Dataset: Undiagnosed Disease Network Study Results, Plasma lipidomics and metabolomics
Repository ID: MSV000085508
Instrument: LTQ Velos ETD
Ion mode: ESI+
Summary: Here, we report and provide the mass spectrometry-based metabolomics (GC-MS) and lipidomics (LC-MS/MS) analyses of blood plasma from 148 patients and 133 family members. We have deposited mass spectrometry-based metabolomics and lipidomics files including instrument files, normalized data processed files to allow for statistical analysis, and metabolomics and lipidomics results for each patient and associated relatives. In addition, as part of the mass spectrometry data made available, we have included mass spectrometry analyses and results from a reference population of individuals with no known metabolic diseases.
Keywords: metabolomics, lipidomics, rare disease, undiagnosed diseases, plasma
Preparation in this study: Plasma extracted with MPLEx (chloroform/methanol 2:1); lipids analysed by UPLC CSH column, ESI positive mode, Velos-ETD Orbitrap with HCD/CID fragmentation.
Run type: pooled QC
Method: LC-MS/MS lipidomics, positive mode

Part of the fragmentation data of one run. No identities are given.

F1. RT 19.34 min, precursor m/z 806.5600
806.5660 35, 747.4919 57, 623.5001 100, 601.5179 27, 465.2378 3, 184.0731 8, 146.9816 49

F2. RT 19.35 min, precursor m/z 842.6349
783.4913 15, 659.4999 100, 655.6663 3, 637.5192 20, 513.2341 4, 184.0730 39, 146.9816 37

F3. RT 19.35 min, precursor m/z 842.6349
784.7114 28, 783.6481 100, 659.7429 10

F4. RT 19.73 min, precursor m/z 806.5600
806.5659 22, 747.4925 45, 623.5004 100, 601.5182 26, 184.0732 8, 146.9817 46

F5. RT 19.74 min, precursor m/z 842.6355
810.6361 7, 788.7112 3, 784.6531 97, 783.6145 100, 782.7813 13, 659.5602 3, 657.6924 5, 550.4188 5, 184.0420 26

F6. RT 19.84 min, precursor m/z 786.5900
743.4551 7, 185.0292 19, 184.0970 100

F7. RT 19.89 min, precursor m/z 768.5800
709.5302 13, 627.6496 3, 527.3718 6, 526.3260 4, 186.0266 4, 185.0328 15, 184.0508 100

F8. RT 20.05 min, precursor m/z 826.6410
803.5364 6, 770.0937 6, 718.2713 7, 710.7185 5, 607.5959 6, 568.0819 5, 528.7328 7, 184.0728 100, 178.0038 5, 120.1205 6

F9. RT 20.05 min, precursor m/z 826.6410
809.6708 10, 808.7695 24, 794.8077 16, 768.7560 52, 767.6453 100, 766.7053 19, 464.4682 29, 463.4156 11, 462.4146 10, 184.0154 16

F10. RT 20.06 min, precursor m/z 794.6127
735.5179 100, 611.5651 15, 184.0643 56

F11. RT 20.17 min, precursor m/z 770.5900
186.0699 7, 185.0669 23, 184.0396 100

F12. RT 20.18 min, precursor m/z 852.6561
835.7624 16, 834.7742 13, 833.7693 11, 794.7997 72, 793.6509 100, 792.6726 23, 791.6791 11, 735.7154 23, 669.6689 18, 490.5165 17

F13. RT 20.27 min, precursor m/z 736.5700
186.0774 10, 185.0767 25, 184.0731 100, 124.9997 4

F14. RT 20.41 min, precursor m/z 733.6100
715.6480 19, 186.1827 14, 185.0822 28, 184.0609 100

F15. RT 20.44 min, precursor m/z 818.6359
801.3524 3, 760.6960 100, 759.6485 15, 758.6361 3, 690.7660 3, 690.0098 7, 184.0167 20

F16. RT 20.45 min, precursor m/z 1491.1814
943.7101 100, 774.6935 8, 760.6835 72, 745.6824 4, 731.7092 46

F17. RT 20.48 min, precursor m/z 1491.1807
945.8240 65, 944.8293 100, 943.7720 48, 775.7853 8, 762.7397 39, 761.7300 61, 760.7478 41, 733.7496 26, 732.7566 60, 731.7410 32

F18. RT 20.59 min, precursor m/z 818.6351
760.6471 100, 759.5872 7, 690.2268 4, 633.6831 13, 184.0848 14

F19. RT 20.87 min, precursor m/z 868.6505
868.6531 17, 810.6866 100, 809.6801 17, 808.7023 10, 683.6688 4, 506.4576 3, 502.4582 5

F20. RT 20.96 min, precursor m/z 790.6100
187.0808 9, 186.0775 40, 185.0768 39, 184.0731 100, 124.9998 3

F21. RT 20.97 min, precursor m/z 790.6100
187.0365 8, 186.0570 38, 185.0749 39, 184.0672 100

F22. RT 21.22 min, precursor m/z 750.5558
732.6702 7, 707.5824 6, 706.6317 6, 626.5596 58, 625.5560 64, 392.2960 11, 390.2899 14, 364.2408 12, 185.0594 22, 184.0500 100

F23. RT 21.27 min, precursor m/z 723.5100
723.5022 76, 706.5931 20, 705.5562 18, 664.5037 57, 663.4586 41, 625.6393 100, 599.5264 49, 598.6111 19, 186.0378 14, 184.0200 20

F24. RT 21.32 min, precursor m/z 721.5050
186.0775 13, 185.0769 24, 184.0731 100

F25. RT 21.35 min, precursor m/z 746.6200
728.6851 9, 605.6091 64, 604.7241 11, 603.5704 6, 185.0518 15, 184.0818 100

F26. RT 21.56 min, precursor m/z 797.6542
797.6508 4, 779.6921 13, 738.5702 6, 737.5591 7, 185.0300 7, 184.0402 100

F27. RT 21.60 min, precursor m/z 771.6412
753.6672 13, 712.5737 6, 711.6034 19, 184.0237 100

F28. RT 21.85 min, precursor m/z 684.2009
429.0883 30, 359.0278 79, 355.0696 63, 341.0174 100, 285.0092 22, 281.0506 19, 266.2838 33, 225.0427 30, 221.0841 47, 149.0447 33

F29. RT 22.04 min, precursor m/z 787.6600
769.7211 14, 768.7838 6, 186.1597 4, 185.0647 20, 184.0289 100

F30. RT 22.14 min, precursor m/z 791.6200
186.0774 17, 185.0767 28, 184.0731 100, 124.9996 4

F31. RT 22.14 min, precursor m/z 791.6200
186.0613 11, 185.0581 26, 184.0949 100

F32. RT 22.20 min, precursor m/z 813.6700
795.7697 8, 794.7517 21, 754.7249 3, 753.6113 10, 185.0452 18, 184.0896 100

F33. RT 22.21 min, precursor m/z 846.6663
829.5657 3, 816.4697 4, 788.6674 100, 787.6647 30, 661.6942 10

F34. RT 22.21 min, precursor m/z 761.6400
743.7052 16, 742.7594 4, 186.0497 11, 185.0485 27, 184.0544 100

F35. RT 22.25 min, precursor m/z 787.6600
769.7381 12, 769.0714 4, 186.0827 9, 185.0888 23, 184.0502 100

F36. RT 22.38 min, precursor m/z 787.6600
769.7319 12, 768.6792 11, 186.0297 6, 185.0394 18, 184.0281 100

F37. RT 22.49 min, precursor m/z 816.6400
798.7198 4, 773.4978 18, 757.6899 4, 693.5184 4, 186.0735 7, 185.0441 24, 183.9998 100

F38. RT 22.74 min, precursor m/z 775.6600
757.7037 9, 756.6992 16, 186.0685 4, 185.0507 20, 184.0524 100

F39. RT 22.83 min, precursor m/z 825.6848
807.7908 22, 796.5273 3, 766.7075 23, 765.7520 9, 184.0789 100

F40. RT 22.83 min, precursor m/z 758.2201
415.0360 24, 359.0279 26, 355.0695 20, 341.0174 33, 299.0612 36, 281.0506 47, 225.0427 14, 221.0842 24, 184.0731 100, 149.0447 29

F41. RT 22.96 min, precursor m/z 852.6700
809.6659 3, 793.6821 24, 792.6360 18, 186.0529 5, 185.0368 21, 184.0098 100

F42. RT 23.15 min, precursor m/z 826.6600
797.8391 4, 797.2319 7, 796.5044 17, 767.7362 7, 766.6716 5, 184.0482 100

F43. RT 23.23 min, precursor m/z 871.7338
855.3626 7, 854.0317 34, 813.6570 49, 812.5771 96, 792.8966 6, 786.8691 5, 689.7191 10, 688.6266 100, 555.8947 5, 449.3101 7

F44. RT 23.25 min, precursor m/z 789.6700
771.7378 9, 770.7515 16, 186.0604 3, 185.0510 17, 184.0609 100

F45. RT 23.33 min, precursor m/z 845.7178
613.6068 4, 612.6078 14, 521.8319 6, 521.3308 6, 491.2971 5, 264.2676 7, 186.0774 5, 185.0763 12, 184.0730 100, 104.1064 6

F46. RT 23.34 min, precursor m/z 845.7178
837.2792 57, 836.4678 100, 827.7828 22, 816.8376 32, 816.0400 55, 631.7619 13, 630.6989 27, 530.9265 17, 530.1671 18, 184.0279 13

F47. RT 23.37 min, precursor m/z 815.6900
815.7016 4, 797.7258 32, 186.0549 10, 185.0306 29, 184.0395 100

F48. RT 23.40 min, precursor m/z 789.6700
771.7886 13, 770.7577 11, 186.0626 6, 185.0475 20, 184.0579 100

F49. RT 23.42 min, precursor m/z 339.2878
321.2891 10, 265.2533 100, 247.2508 52, 149.1508 17, 135.1351 22, 121.1116 22, 109.1158 15, 97.0863 14, 95.1202 21, 81.0696 14

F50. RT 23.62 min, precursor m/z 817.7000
817.6901 17, 799.7698 16, 774.6149 3, 186.1125 11, 185.0262 26, 184.0792 100

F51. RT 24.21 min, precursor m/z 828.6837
819.0155 3, 811.5984 3, 810.8375 5, 799.4392 27, 798.4505 36, 769.7979 5, 768.7225 7, 633.6502 3, 632.6567 4, 184.0338 100

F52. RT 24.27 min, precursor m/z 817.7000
799.8019 25, 186.0528 8, 185.0602 26, 184.0484 100

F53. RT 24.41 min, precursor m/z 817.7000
799.7822 28, 186.0372 8, 185.0558 23, 184.0412 100

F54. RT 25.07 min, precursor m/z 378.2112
361.2909 50, 360.3020 100, 319.1927 13, 318.1887 21, 290.2929 13, 248.1848 16, 157.0979 14, 115.1514 23, 113.0833 12, 97.1171 14

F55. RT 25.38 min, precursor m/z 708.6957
691.4516 30, 690.5626 71, 673.5524 17, 672.0376 10, 663.4697 57, 662.6198 12, 650.6320 100, 648.4802 17, 632.6748 49, 411.3632 20

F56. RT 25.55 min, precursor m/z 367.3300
349.2523 98, 255.2374 71, 241.2140 97, 227.1660 42, 219.2309 75, 173.1333 47, 159.1262 100, 147.0901 73, 145.0936 85, 133.0918 70

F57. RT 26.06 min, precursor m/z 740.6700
723.7088 25, 722.8231 100, 523.5394 68, 522.5798 54, 521.6076 16, 495.5060 14, 467.4583 15, 441.4474 50, 440.4708 63, 439.4883 27

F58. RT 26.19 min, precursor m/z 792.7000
775.7798 100, 774.7330 32, 603.5910 58, 602.5959 43, 575.5417 14, 495.4972 46, 494.4805 59, 493.4770 56, 492.4771 43, 491.4803 17

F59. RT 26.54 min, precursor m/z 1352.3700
505.2131 16, 504.1519 31, 503.1322 39, 431.1419 31, 430.1915 33, 429.0650 100, 357.0610 21, 356.1459 35, 355.0834 80, 341.0638 30

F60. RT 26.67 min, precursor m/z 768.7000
750.8095 68, 551.5338 55, 550.5651 38, 523.4891 53, 522.4973 49, 495.4604 50, 494.4751 48, 469.4468 76, 468.4692 100, 467.4255 38

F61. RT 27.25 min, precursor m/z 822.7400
805.7887 51, 605.5817 38, 577.5496 54, 576.5390 39, 549.4860 64, 548.5220 54, 525.4827 43, 524.4744 48, 523.4889 100, 522.4980 95

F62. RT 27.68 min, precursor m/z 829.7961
570.5464 100, 523.4714 42, 272.2957 7, 225.2212 9, 123.1169 4, 95.0848 4

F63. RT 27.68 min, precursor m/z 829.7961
812.8751 5, 571.0264 100, 570.2487 11, 524.5925 15, 523.6832 36

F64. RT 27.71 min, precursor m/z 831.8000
575.5008 5, 572.5528 100, 571.5504 81, 570.5463 22, 525.4777 40, 524.4748 39, 523.4716 14, 226.2248 5, 225.2211 6, 95.0852 6

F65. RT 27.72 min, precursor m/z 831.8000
814.8708 13, 603.6044 8, 575.5640 13, 572.6174 100, 571.6598 87, 570.6800 25, 549.5289 7, 525.5219 33, 524.5477 34, 523.5979 13

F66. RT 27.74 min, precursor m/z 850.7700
833.8209 43, 605.5820 28, 604.5751 22, 579.5176 35, 578.5570 32, 577.5665 58, 576.5779 44, 551.5189 95, 550.5671 100, 549.5696 35

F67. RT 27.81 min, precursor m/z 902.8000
885.8403 77, 884.8593 30, 867.8479 8, 605.5372 30, 604.5386 38, 603.5613 85, 602.6002 100, 601.6126 35

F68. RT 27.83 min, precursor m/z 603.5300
546.5974 36, 528.5795 35, 339.3453 34, 321.3454 30, 320.3352 57, 319.3371 46, 266.3017 28, 265.3160 100, 264.3264 27, 263.2914 29

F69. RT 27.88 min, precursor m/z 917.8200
900.9256 88, 899.9108 100, 857.8280 50, 661.7026 48, 647.5461 49, 633.8567 43, 613.5462 47, 601.5788 40, 577.6912 43, 537.6827 34

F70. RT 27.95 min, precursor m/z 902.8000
885.9161 100, 884.9893 22, 867.9492 12, 629.6100 7, 605.6440 25, 604.6574 28, 603.6424 45, 602.6165 40, 601.6348 25, 600.6364 13

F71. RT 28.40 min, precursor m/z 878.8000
861.9075 29, 605.6213 69, 604.6391 60, 603.6319 16, 581.6094 15, 580.5756 16, 579.5985 100, 578.6376 94, 577.6599 46, 576.6432 15

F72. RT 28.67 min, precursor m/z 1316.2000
1316.2001 100, 1299.0425 17, 1298.1912 75, 1277.9153 10, 1271.6765 24, 1262.2433 9, 1230.7993 11, 1227.7156 13, 1180.4039 18, 1062.2393 9

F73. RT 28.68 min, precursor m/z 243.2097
215.1487 26, 201.1628 25, 187.1555 48, 173.1552 23, 161.1448 100, 149.1259 30, 147.1204 85, 135.1217 69, 133.0880 23, 121.0920 28

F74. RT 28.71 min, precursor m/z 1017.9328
729.8320 5, 649.6734 64, 647.7020 29, 565.5927 8, 493.5442 9, 369.3871 100

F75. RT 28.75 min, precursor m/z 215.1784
187.1508 76, 173.1790 53, 159.1281 98, 147.1107 18, 145.0764 53, 135.0961 25, 133.1230 100, 121.0870 31, 119.0928 64, 105.0687 33

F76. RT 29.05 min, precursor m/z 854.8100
854.8220 13, 609.6452 3, 581.5855 100, 580.6271 87, 579.6884 25, 553.5610 58, 552.5793 57, 551.5986 17

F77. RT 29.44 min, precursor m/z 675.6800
657.5215 4, 371.4073 5, 370.3962 3, 369.4065 4, 307.2389 35, 306.2393 100, 305.2393 82

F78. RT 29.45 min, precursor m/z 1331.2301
1314.2788 100, 1301.9075 63, 1294.1349 55, 1286.3558 64, 1255.4618 58, 681.6906 90, 680.7193 67, 674.7608 68, 673.7206 60, 439.5158 56

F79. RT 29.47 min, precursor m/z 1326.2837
1315.2563 40, 1309.0155 47, 1297.2230 55, 1279.1293 100, 1270.3083 50, 1266.8746 67, 1024.4651 55, 958.9873 36, 955.7901 42, 918.7050 32

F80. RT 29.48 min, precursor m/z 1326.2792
1308.5562 100, 1307.5995 24, 1285.1277 25, 1266.4387 35, 1045.9188 35, 848.0194 25, 734.7010 28, 691.8104 38, 674.7849 66, 323.3337 25

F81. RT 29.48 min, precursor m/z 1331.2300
1312.9784 55, 1294.8557 49, 1283.1925 100, 1273.5587 59, 1271.1957 63, 1186.2821 50, 1087.0682 57, 808.5967 62, 680.8838 83, 673.7731 49

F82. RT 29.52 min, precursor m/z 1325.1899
1308.2734 35, 1307.2504 16, 1295.3418 35, 1270.7977 14, 1192.9536 14, 1071.2543 16, 674.6614 100, 673.8771 30, 601.7699 13, 534.6184 13

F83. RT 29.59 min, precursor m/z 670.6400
653.4789 48, 652.5656 100, 635.5082 23, 634.5923 16, 611.4529 14, 371.3759 26, 370.4038 40, 369.3637 28, 303.1868 85, 283.3092 15

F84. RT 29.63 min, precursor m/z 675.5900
675.5876 53, 370.3541 4, 307.2097 9, 306.2474 81, 305.2723 100

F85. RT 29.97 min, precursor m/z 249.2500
231.2190 10, 132.1120 100, 118.1338 28

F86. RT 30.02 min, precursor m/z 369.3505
287.2831 51, 259.2367 56, 257.2249 58, 243.2059 100, 233.2156 62, 203.1857 56, 189.1629 46, 161.1363 67, 147.1013 50, 135.0845 52

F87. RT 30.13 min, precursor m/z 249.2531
231.1749 10, 132.1392 100

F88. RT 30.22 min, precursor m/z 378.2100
361.2708 36, 360.2904 100, 359.3484 17, 320.2451 15, 319.1945 20, 318.1302 31, 115.1499 15, 113.1097 13, 99.0998 15, 97.0680 13

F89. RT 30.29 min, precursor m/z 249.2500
231.1615 10, 132.1471 100, 118.1016 28

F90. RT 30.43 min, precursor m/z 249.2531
231.1687 11, 188.9818 3, 132.1480 100, 118.1232 34

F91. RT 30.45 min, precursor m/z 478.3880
478.3817 100, 461.2820 57, 460.4021 49, 443.2282 13, 442.3469 9, 421.2747 13, 420.2225 10, 419.2485 22, 418.2920 14, 391.3296 9

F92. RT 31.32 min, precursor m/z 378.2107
361.2593 66, 360.2442 100, 342.3886 18, 334.2112 22, 319.1779 46, 318.1483 39, 123.1637 25, 115.1040 19, 113.1217 21, 99.0925 26

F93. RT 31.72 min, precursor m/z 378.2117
360.2598 47, 360.2099 50, 318.2120 34, 123.0806 51, 115.0748 35, 113.0602 39, 101.0599 38, 99.0442 100, 97.0643 83

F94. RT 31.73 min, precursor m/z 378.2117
361.2155 49, 360.2634 100, 342.2905 17, 334.2310 16, 320.1931 18, 319.1653 53, 318.2558 46, 248.1655 16, 113.0806 15, 99.0537 18

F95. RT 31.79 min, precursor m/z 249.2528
231.1380 10, 132.1665 100, 118.1556 31

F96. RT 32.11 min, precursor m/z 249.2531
231.1144 11, 132.1003 100, 118.1264 30

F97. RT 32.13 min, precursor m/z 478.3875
478.3927 100, 461.3104 42, 460.4178 41, 443.2595 10, 421.2291 12, 420.2278 10, 419.2181 22, 418.2685 16, 417.3483 8, 393.1753 10

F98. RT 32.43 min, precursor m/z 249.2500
231.0986 13, 132.0706 100, 118.0977 31

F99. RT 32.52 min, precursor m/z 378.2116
360.2592 100, 360.1866 70, 319.1886 43, 318.2088 70, 317.1442 73, 141.0915 74, 123.0812 58, 113.0599 47, 109.1013 44, 99.0435 92

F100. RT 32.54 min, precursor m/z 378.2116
361.1806 61, 360.2685 100, 343.1820 18, 336.2653 13, 320.2543 12, 319.1638 27, 317.9957 33, 290.1738 13, 248.1660 14, 115.0594 15

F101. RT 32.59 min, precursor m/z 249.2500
231.1585 11, 132.1079 100, 118.1267 30

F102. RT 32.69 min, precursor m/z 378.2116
361.2176 72, 360.2060 100, 320.0859 20, 319.1527 31, 318.1569 50, 290.2215 17, 248.1187 21, 156.9654 15, 141.1631 19, 99.0401 13

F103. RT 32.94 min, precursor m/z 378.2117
361.2612 42, 360.2769 100, 343.2010 13, 334.1673 12, 319.2746 37, 318.1879 23, 290.2726 12, 157.1472 18, 112.9824 19, 99.0489 12

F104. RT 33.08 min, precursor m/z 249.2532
232.1105 4, 231.1891 33, 213.2130 3, 207.2109 5, 205.1541 4, 203.1489 4, 191.1841 4, 189.2167 8, 187.2334 3, 118.1314 100

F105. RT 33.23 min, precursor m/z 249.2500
231.1575 10, 132.1270 100, 118.1418 28

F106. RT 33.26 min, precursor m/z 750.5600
733.6202 30, 732.8029 100, 731.8918 22, 715.5347 17, 692.4827 29, 690.5919 37, 689.9086 28, 687.4182 16, 665.2761 28, 620.3945 17

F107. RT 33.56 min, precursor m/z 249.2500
231.1236 11, 132.1324 100, 118.1014 28

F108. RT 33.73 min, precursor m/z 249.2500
231.1485 10, 132.1481 100, 118.1206 28

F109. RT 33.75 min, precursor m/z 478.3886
478.3820 100, 461.2800 36, 460.3687 33, 443.2708 11, 421.1377 10, 420.2342 10, 419.2489 15, 418.2842 14, 393.1827 7, 391.2340 7

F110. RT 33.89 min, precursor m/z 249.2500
231.0894 11, 132.1093 100, 118.1065 26

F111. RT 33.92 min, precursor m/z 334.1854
317.2397 48, 316.2243 100, 299.2527 18, 298.2796 12, 276.2116 14, 274.1456 26, 215.2181 48, 123.1259 10, 115.1226 15, 97.1133 15
